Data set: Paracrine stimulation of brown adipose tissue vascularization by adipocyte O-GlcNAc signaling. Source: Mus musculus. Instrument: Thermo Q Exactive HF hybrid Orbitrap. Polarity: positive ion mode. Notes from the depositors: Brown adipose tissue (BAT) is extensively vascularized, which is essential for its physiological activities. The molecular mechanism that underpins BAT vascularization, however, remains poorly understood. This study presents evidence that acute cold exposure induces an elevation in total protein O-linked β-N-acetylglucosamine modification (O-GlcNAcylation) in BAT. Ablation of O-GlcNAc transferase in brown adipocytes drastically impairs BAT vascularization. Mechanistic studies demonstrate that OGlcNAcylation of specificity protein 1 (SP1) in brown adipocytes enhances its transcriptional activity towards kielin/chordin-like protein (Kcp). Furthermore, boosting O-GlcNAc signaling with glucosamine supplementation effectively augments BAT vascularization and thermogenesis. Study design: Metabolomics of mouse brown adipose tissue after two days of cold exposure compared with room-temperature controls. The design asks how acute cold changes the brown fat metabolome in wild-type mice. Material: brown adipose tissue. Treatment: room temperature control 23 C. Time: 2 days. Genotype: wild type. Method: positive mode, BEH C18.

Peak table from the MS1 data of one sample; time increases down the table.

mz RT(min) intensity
143.9591 7.75 2.7e6
254.2114 7.75 1.0e6
276.1931 7.75 5.0e5
217.0836 7.75 4.2e5
258.2064 7.76 5.7e5
107.0492 7.78 5.5e5
254.1751 7.78 5.5e5
259.1302 7.78 5.2e5
116.9860 7.79 4.8e6
149.0598 7.79 7.2e5
337.1044 7.79 6.5e5
115.0367 7.79 4.4e5
265.1797 7.80 4.0e6
118.0864 7.80 2.3e6
287.1615 7.80 1.4e6
172.1697 7.80 4.3e5
280.1880 7.80 3.6e5
172.0945 7.80 3.5e5
280.2244 7.80 3.2e5
184.1698 7.81 5.0e5
231.1591 7.82 7.0e5
253.1410 7.82 6.6e5
140.0683 7.82 3.8e5
253.1799 7.82 3.6e5
73.0649 7.83 4.1e6
221.1173 7.83 3.4e5
334.2349 7.84 3.3e5
113.0962 7.85 2.1e6
225.1461 7.85 9.9e5
167.1044 7.85 8.7e5
239.1617 7.85 8.4e5
111.0805 7.85 8.0e5
97.0649 7.85 6.1e5
95.0856 7.85 5.6e5
115.0755 7.85 4.3e5
116.9860 7.86 4.7e6
129.0911 7.86 3.8e6
273.1094 7.86 6.2e5
143.9591 7.87 2.7e6
251.1278 7.87 8.1e5
199.1695 7.87 4.6e5
177.0548 7.87 4.5e5
319.2266 7.87 3.1e5
227.0830 7.88 1.7e6
490.2804 7.88 7.9e5
91.0543 7.88 6.1e5
107.0857 7.88 5.6e5
458.2540 7.88 3.8e5
119.0857 7.89 4.6e6
846.4417 7.89 3.8e6
281.1383 7.89 2.9e6
851.3971 7.89 2.8e6
135.0806 7.89 2.5e6
453.1675 7.89 2.1e6
434.1851 7.89 1.9e6
245.0935 7.89 1.6e6
236.0694 7.89 1.3e6
265.1091 7.89 1.0e6
235.0692 7.89 9.1e5
443.1715 7.89 8.8e5
515.1368 7.89 8.3e5
500.1499 7.89 6.4e5
397.2008 7.89 6.4e5
442.1710 7.89 6.3e5
243.0960 7.89 6.2e5
499.1646 7.89 6.0e5
504.2961 7.89 5.9e5
531.2750 7.89 5.9e5
103.8013 7.89 5.7e5
234.5707 7.89 5.6e5
237.0671 7.89 4.8e5
219.0943 7.89 4.7e5
295.1175 7.89 4.4e5
103.8024 7.89 4.4e5
426.1963 7.89 4.1e5
245.0746 7.89 4.0e5
228.0996 7.89 3.9e5
252.1013 7.89 3.3e5
867.3712 7.89 3.3e5
108.0579 7.89 3.3e5
299.1489 7.89 3.2e5
483.1868 7.89 3.0e5
225.1487 7.90 2.2e6
184.1699 7.90 1.2e6
194.1519 7.90 1.2e6
155.0704 7.90 8.3e5
247.1305 7.90 6.6e5
247.5962 7.90 5.0e5
220.1698 7.90 4.5e5
197.0964 7.90 3.1e5
229.1411 7.91 3.9e6
302.2147 7.91 8.8e5
272.2221 7.91 4.1e5
116.9860 7.93 4.7e6
185.1538 7.93 4.4e5
253.1409 7.93 3.1e5
293.1745 7.94 1.3e6
219.1744 7.94 1.3e6
134.9966 7.94 9.7e5
315.1564 7.94 4.7e5
102.9703 7.94 4.0e5
330.2636 7.95 4.0e5
333.2632 7.96 1.1e6
355.2452 7.96 9.1e5
297.2422 7.96 5.6e5
279.2317 7.96 4.4e5
256.2270 7.98 7.0e5
296.2194 7.99 4.5e6
242.2115 7.99 6.1e5
197.1538 7.99 5.2e5
211.1694 7.99 4.4e5
325.2007 7.99 4.3e5
193.1589 7.99 3.7e5
319.2952 7.99 3.4e5
150.1126 8.01 2.4e6
399.1225 8.01 4.7e5
194.1178 8.01 3.3e5
245.1747 8.02 1.9e6
267.1566 8.02 1.6e6
259.1903 8.02 1.0e6
227.1643 8.02 7.6e5
167.1432 8.02 3.5e5
251.1643 8.02 3.1e5
237.1460 8.03 3.7e5
251.1253 8.04 9.0e5
433.2416 8.04 3.0e5
143.9591 8.05 2.7e6
175.9855 8.06 1.6e6
311.1278 8.07 8.7e5
73.0649 8.08 4.7e6
437.1935 8.08 4.6e6
140.9618 8.08 2.5e6
370.2012 8.08 2.1e6
149.0963 8.08 1.9e6
342.1699 8.08 1.8e6
223.0756 8.08 7.8e5
363.0993 8.08 5.2e5
252.0737 8.08 5.2e5
182.9854 8.08 5.2e5
453.1676 8.08 4.8e5
236.0883 8.08 3.8e5
211.5676 8.08 3.0e5
184.9858 8.09 1.3e6
309.2061 8.09 5.6e5
281.1383 8.09 3.2e5
338.2073 8.09 3.2e5
237.1462 8.10 6.0e5
140.9618 8.11 2.5e6
143.9592 8.12 2.9e6
127.9795 8.12 1.1e6
270.2427 8.12 9.5e5
268.2271 8.13 6.3e5
292.2242 8.13 5.3e5
332.2195 8.13 3.5e5
657.4588 8.14 4.1e6
356.1976 8.14 2.6e6
319.2332 8.14 8.6e5
361.2839 8.14 8.4e5
346.3316 8.14 8.3e5
461.1937 8.14 5.2e5
454.1889 8.14 4.9e5
449.1857 8.14 4.7e5
310.2379 8.14 4.5e5
324.2495 8.14 4.4e5
467.2324 8.14 4.3e5
436.1774 8.14 3.4e5
79.5594 8.15 4.1e6
434.2206 8.15 2.7e6
358.2343 8.15 2.6e6
75.0442 8.15 1.8e6
339.2204 8.15 1.5e6
450.1932 8.15 1.4e6
100.0749 8.15 1.3e6
381.2503 8.15 1.3e6
112.0749 8.15 1.2e6
79.8099 8.15 1.2e6
420.2049 8.15 1.0e6
356.2760 8.15 8.9e5
402.1942 8.15 8.8e5
418.2432 8.15 8.8e5
85.0545 8.15 8.0e5
79.8107 8.15 7.5e5
449.1960 8.15 7.4e5
452.2314 8.15 6.9e5
300.2311 8.15 6.9e5
342.2603 8.15 5.7e5
336.2510 8.15 5.6e5
85.0554 8.15 5.3e5
459.1935 8.15 5.1e5
319.8148 8.15 3.7e5
418.1666 8.15 3.6e5
314.2691 8.15 3.4e5
315.2317 8.15 3.2e5
79.5598 8.16 2.7e6
359.1827 8.16 3.2e5
288.1103 8.17 3.4e5
125.9864 8.18 1.6e6
276.1018 8.18 3.4e5
389.2898 8.19 3.8e5
335.2190 8.20 1.3e6
